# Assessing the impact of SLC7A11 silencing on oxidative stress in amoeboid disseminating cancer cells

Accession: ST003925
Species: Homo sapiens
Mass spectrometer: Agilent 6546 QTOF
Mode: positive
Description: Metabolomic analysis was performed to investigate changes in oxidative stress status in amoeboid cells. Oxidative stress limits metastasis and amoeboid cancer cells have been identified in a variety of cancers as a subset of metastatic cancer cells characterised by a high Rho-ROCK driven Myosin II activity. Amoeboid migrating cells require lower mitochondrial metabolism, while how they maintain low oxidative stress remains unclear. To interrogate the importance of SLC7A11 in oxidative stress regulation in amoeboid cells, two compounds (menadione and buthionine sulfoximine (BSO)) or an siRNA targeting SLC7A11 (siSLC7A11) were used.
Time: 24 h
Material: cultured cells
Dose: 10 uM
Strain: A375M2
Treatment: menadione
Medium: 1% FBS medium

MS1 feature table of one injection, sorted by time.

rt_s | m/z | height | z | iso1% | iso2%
609 | 857.865 | 1.0e4 | - | - | -
609 | 781.691 | 9.5e3 | - | - | -
609 | 1071.332 | 9.2e3 | 2 | 90 | -
609 | 372.217 | 9.2e3 | - | - | -
609 | 714.474 | 8.7e3 | 3 | 145 | -
609 | 830.504 | 8.4e3 | - | - | -
609 | 766.775 | 8.4e3 | - | - | -
609 | 766.694 | 8.3e3 | - | - | -
609 | 714.889 | 7.8e3 | - | - | -
609 | 781.604 | 7.7e3 | - | - | -
609 | 766.851 | 7.1e3 | - | - | -
609 | 712.076 | 6.9e3 | - | - | -
609 | 766.618 | 6.6e3 | - | - | -
609 | 996.603 | 6.0e3 | - | - | -
609 | 781.880 | 5.9e3 | - | - | -
609 | 996.504 | 5.7e3 | - | - | -
610 | 725.057 | 1.0e4 | - | - | -
610 | 1071.325 | 9.1e3 | 2 | 91 | -
610 | 857.171 | 7.4e3 | - | - | -
610 | 905.999 | 7.2e3 | - | - | -
610 | 714.971 | 7.1e3 | - | - | -
610 | 957.174 | 6.9e3 | - | - | -
610 | 875.062 | 6.7e3 | - | - | -
610 | 766.929 | 6.6e3 | - | - | -
610 | 969.066 | 6.5e3 | - | - | -
610 | 1224.812 | 6.5e3 | - | - | -
610 | 957.290 | 6.0e3 | - | - | -
610 | 859.360 | 5.9e3 | 2 | 153 | -
610 | 780.063 | 5.8e3 | - | - | -
610 | 781.426 | 5.6e3 | - | - | -
610 | 996.389 | 5.6e3 | - | - | -
611 | 790.973 | 1.8e4 | - | - | -
611 | 870.068 | 1.8e4 | - | - | -
611 | 869.768 | 1.6e4 | 2 | 55 | -
611 | 790.790 | 1.4e4 | - | - | -
611 | 791.155 | 1.4e4 | - | - | -
611 | 791.063 | 1.4e4 | - | - | -
611 | 869.668 | 1.2e4 | 2 | 100 | -
611 | 966.296 | 1.1e4 | - | - | -
611 | 1087.077 | 1.0e4 | 2 | 66 | -
